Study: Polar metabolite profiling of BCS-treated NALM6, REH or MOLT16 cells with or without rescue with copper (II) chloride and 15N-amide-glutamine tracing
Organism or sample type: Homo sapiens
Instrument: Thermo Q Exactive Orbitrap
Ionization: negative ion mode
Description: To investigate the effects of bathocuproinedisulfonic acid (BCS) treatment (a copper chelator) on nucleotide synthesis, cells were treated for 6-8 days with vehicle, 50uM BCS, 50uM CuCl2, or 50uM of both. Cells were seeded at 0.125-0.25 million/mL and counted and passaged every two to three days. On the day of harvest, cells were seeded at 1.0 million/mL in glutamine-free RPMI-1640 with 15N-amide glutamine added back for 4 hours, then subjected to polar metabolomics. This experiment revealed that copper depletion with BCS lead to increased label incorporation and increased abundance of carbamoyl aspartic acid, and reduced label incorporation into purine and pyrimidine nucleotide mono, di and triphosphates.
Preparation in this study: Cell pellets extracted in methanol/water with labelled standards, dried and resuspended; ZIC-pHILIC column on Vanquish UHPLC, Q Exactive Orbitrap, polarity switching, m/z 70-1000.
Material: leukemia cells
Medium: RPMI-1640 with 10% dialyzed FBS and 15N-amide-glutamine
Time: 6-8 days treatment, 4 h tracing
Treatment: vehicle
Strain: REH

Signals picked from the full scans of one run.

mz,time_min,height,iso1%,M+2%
754.083,19.18,1.2e6,-,-
739.260,19.18,7.7e5,-,-
99.009,19.18,3.3e5,-,-
246.943,19.18,2.6e5,-,-
268.910,19.18,2.2e5,-,-
146.988,19.18,2.1e5,-,-
440.829,19.18,2.1e5,-,-
909.712,19.18,2.1e5,-,-
767.748,19.20,4.1e5,-,-
966.012,19.20,3.3e5,-,-
73.978,19.20,2.1e5,-,-
271.946,19.20,1.9e5,-,-
268.940,19.20,1.7e5,-,-
162.969,19.23,7.8e5,-,-
162.955,19.23,6.2e5,-,-
188.931,19.23,4.0e5,-,-
228.840,19.23,2.9e5,-,-
100.041,19.23,1.8e5,-,-
697.107,19.23,1.7e5,-,-
789.740,19.25,3.6e5,-,-
951.189,19.25,2.2e5,-,-
140.935,19.25,1.9e5,-,-
188.950,19.30,3.2e5,-,-
163.017,19.30,2.6e5,-,-
873.712,19.30,2.2e5,-,-
162.971,19.32,2.6e5,-,-
306.922,19.32,2.5e5,-,-
200.959,19.32,2.3e5,-,-
739.761,19.35,2.3e5,-,-
719.097,19.35,1.7e5,-,-
909.034,19.35,1.7e5,-,-
767.747,19.35,1.7e5,-,-
188.932,19.37,2.2e5,-,-
825.061,19.40,2.9e5,-,-
803.070,19.40,2.0e5,-,-
124.003,19.42,2.9e5,-,-
838.393,19.42,2.1e5,-,-
931.024,19.42,1.6e5,-,-
754.418,19.44,2.3e5,-,-
180.960,19.44,1.6e5,-,-
162.969,19.49,2.1e5,-,-
726.749,19.54,3.5e5,18,-
746.746,19.54,3.0e5,-,-
799.728,19.54,2.2e5,37,-
832.713,19.54,2.0e5,23,-
843.382,19.54,1.9e5,-,-
885.696,19.54,1.6e5,-,-
567.803,19.56,2.3e5,12,-
587.799,19.56,1.8e5,20,-
408.856,19.57,6.0e5,-,-
620.785,19.57,4.2e5,16,-
673.767,19.57,3.9e5,15,-
693.764,19.57,2.9e5,20,-
640.781,19.57,2.9e5,26,-
946.665,19.57,2.6e5,-,-
779.732,19.57,2.4e5,37,-
852.714,19.57,1.6e5,-,-
355.874,19.59,4.5e5,8,-
375.870,19.59,4.6e5,10,-
840.701,19.59,4.1e5,-,-
734.736,19.59,3.4e5,-,-
681.754,19.59,2.6e5,19,-
648.768,19.59,2.5e5,18,-
754.732,19.59,2.2e5,-,-
701.750,19.59,1.9e5,-,-
628.772,19.61,5.1e5,13,6
522.807,19.61,4.4e5,8,7
562.800,19.61,2.9e5,8,-
595.786,19.61,1.9e5,33,-
350.871,19.62,1.7e6,4,6
456.836,19.62,7.9e5,4,-
99.009,19.62,3.2e5,-,-
856.675,19.62,2.2e5,-,-
962.639,19.62,1.9e5,-,-
416.843,19.64,1.7e6,6,6
363.861,19.64,2.2e5,16,-
636.759,19.64,1.7e5,23,-
644.746,19.64,3.3e5,19,13
750.710,19.64,2.5e5,-,-
578.774,19.64,2.0e5,-,-
383.857,19.64,1.6e5,19,-
310.878,19.66,2.3e6,3,6
538.782,19.66,3.8e5,-,-
424.830,19.66,2.9e5,27,-
472.809,19.67,5.2e5,5,14
766.684,19.67,1.8e5,-,-
872.649,19.67,1.8e5,-,-
371.848,19.67,1.6e5,26,-
432.817,19.69,1.1e6,7,13
660.720,19.69,2.1e5,25,22
368.843,19.69,1.8e5,-,-
782.658,19.69,1.6e5,-,-
554.755,19.71,3.1e5,8,25
676.694,19.71,1.7e5,32,24
440.804,19.71,1.5e5,40,-
178.935,19.72,2.6e6,1,7
326.852,19.72,1.8e6,-,-
366.845,19.72,1.2e6,-,-
488.784,19.72,4.5e5,4,21
328.850,19.72,2.8e5,-,-
448.791,19.74,9.0e5,8,18
570.730,19.74,3.1e5,10,27
692.668,19.74,1.7e5,32,48
139.977,19.77,1.7e6,-,-
504.758,19.77,3.4e5,-,-
384.817,19.79,2.4e5,-,-
95.986,19.90,2.4e6,-,-
94.993,19.92,5.0e5,-,-
